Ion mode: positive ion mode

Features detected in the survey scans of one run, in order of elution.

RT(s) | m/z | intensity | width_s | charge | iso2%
617 | 154.996 | 2.0e1 | 4 | - | -
617 | 130.969 | 2.7e1 | 5 | - | -
617 | 151.098 | 1.7e1 | 7 | - | -
619 | 477.290 | 6.3e1 | 5 | - | -
619 | 128.958 | 3.1e1 | 4 | - | -
619 | 111.981 | 1.6e1 | 7 | - | -
619 | 360.319 | 4.8e1 | 6 | - | -
620 | 277.221 | 1.3e1 | 3 | - | -
620 | 201.013 | 1.7e1 | 4 | - | -
621 | 145.957 | 1.4e1 | 7 | - | -
621 | 700.370 | 3.5e1 | 5 | - | -
622 | 159.970 | 1.7e1 | 6 | - | -
622 | 448.379 | 1.4e1 | 3 | - | -
622 | 615.292 | 1.2e1 | 4 | - | -
622 | 492.278 | 3.7e1 | 5 | - | -
622 | 341.280 | 2.4e1 | 6 | - | -
622 | 412.212 | 1.6e1 | 6 | - | -
623 | 376.314 | 3.4e1 | 9 | - | -
623 | 135.118 | 2.6e1 | 5 | - | -
623 | 184.990 | 1.6e1 | 4 | - | -
623 | 337.241 | 2.8e1 | 6 | - | -
623 | 243.214 | 1.5e1 | 4 | - | -
624 | 191.184 | 3.3e1 | 4 | - | -
624 | 516.329 | 2.1e1 | 6 | - | -
624 | 617.245 | 2.0e1 | 6 | - | -
624 | 1032.550 | 2.6e1 | 4 | - | -
624 | 151.101 | 1.8e1 | 4 | - | -
625 | 366.657 | 2.0e1 | 6 | - | -
625 | 297.248 | 1.8e1 | 3 | - | -
625 | 382.269 | 1.9e1 | 3 | - | -
625 | 253.223 | 1.3e1 | 3 | - | -
625 | 112.521 | 1.3e1 | 5 | - | -
626 | 367.653 | 3.8e1 | 9 | - | -
626 | 130.972 | 3.2e1 | 8 | - | -
626 | 452.244 | 2.0e1 | 4 | - | -
627 | 366.149 | 6.4e1 | 6 | - | -
627 | 492.287 | 3.5e1 | 3 | - | -
627 | 358.161 | 1.6e1 | 6 | - | -
627 | 434.360 | 1.3e1 | 6 | - | -
627 | 677.386 | 6.8e1 | 4 | - | -
627 | 515.331 | 6.7e1 | 7 | - | -
627 | 704.327 | 5.0e1 | 7 | 2 | -
627 | 722.423 | 2.2e1 | 5 | - | -
627 | 309.211 | 1.7e1 | 8 | - | -
628 | 704.341 | 6.4e1 | 6 | - | -
628 | 366.156 | 6.2e1 | 9 | - | -
628 | 705.849 | 5.2e1 | 5 | - | -
628 | 706.335 | 4.7e1 | 6 | - | -
628 | 733.298 | 3.6e1 | 5 | - | -
628 | 1407.669 | 1.3e1 | 4 | - | -
628 | 368.155 | 5.4e1 | 3 | - | -
628 | 678.378 | 2.8e1 | 6 | - | -
628 | 571.245 | 2.1e1 | 4 | - | -
628 | 625.814 | 1.6e1 | 4 | - | -
629 | 286.127 | 1.9e1 | 10 | - | -
629 | 113.019 | 1.4e1 | 7 | - | -
630 | 102.090 | 1.2e1 | 3 | - | -
631 | 286.622 | 1.2e1 | 5 | - | -
631 | 595.286 | 3.5e1 | 4 | - | -
632 | 184.990 | 2.3e1 | 4 | - | -
632 | 368.146 | 2.5e1 | 3 | - | -
633 | 111.521 | 2.2e1 | 16 | - | -
634 | 733.319 | 1.7e1 | 4 | - | -
634 | 158.002 | 1.3e1 | 4 | - | -
634 | 100.508 | 3.3e1 | 7 | - | -
634 | 111.985 | 1.7e1 | 4 | - | -
636 | 492.274 | 6.4e1 | 4 | - | -
636 | 515.329 | 2.7e1 | 4 | - | -
636 | 128.953 | 2.8e1 | 6 | - | -
636 | 286.626 | 2.1e1 | 5 | - | -
636 | 287.627 | 2.1e1 | 4 | - | -
637 | 452.253 | 3.9e1 | 6 | - | -
637 | 412.216 | 2.7e1 | 7 | - | -
637 | 368.149 | 2.4e1 | 3 | - | -
637 | 595.285 | 3.3e1 | 4 | - | -
638 | 492.280 | 5.9e1 | 4 | - | -
638 | 355.285 | 1.4e1 | 5 | - | -
638 | 275.204 | 2.0e1 | 3 | - | -
638 | 494.321 | 1.3e1 | 6 | - | -
639 | 286.129 | 1.6e1 | 4 | - | -
639 | 201.015 | 2.1e1 | 3 | - | -
639 | 140.995 | 2.1e1 | 7 | - | -
639 | 112.519 | 1.3e1 | 11 | - | -
640 | 130.965 | 2.5e1 | 5 | - | -
640 | 286.124 | 1.4e1 | 8 | - | -
641 | 595.302 | 3.9e1 | 7 | - | -
642 | 139.990 | 3.0e1 | 15 | - | -
642 | 293.218 | 2.3e1 | 7 | - | -
642 | 678.389 | 1.3e1 | 5 | - | -
642 | 659.366 | 2.4e1 | 7 | - | -
642 | 732.301 | 2.2e1 | 5 | - | -
643 | 700.373 | 4.3e1 | 4 | - | -
643 | 368.156 | 2.4e1 | 5 | - | -
643 | 700.356 | 4.6e1 | 11 | - | -
643 | 705.332 | 2.7e1 | 11 | - | -
644 | 515.326 | 3.8e1 | 4 | - | -
644 | 366.145 | 2.6e1 | 7 | - | -
644 | 696.405 | 2.1e1 | 5 | - | -
644 | 704.860 | 1.7e1 | 5 | - | -
644 | 651.237 | 1.6e1 | 6 | - | -
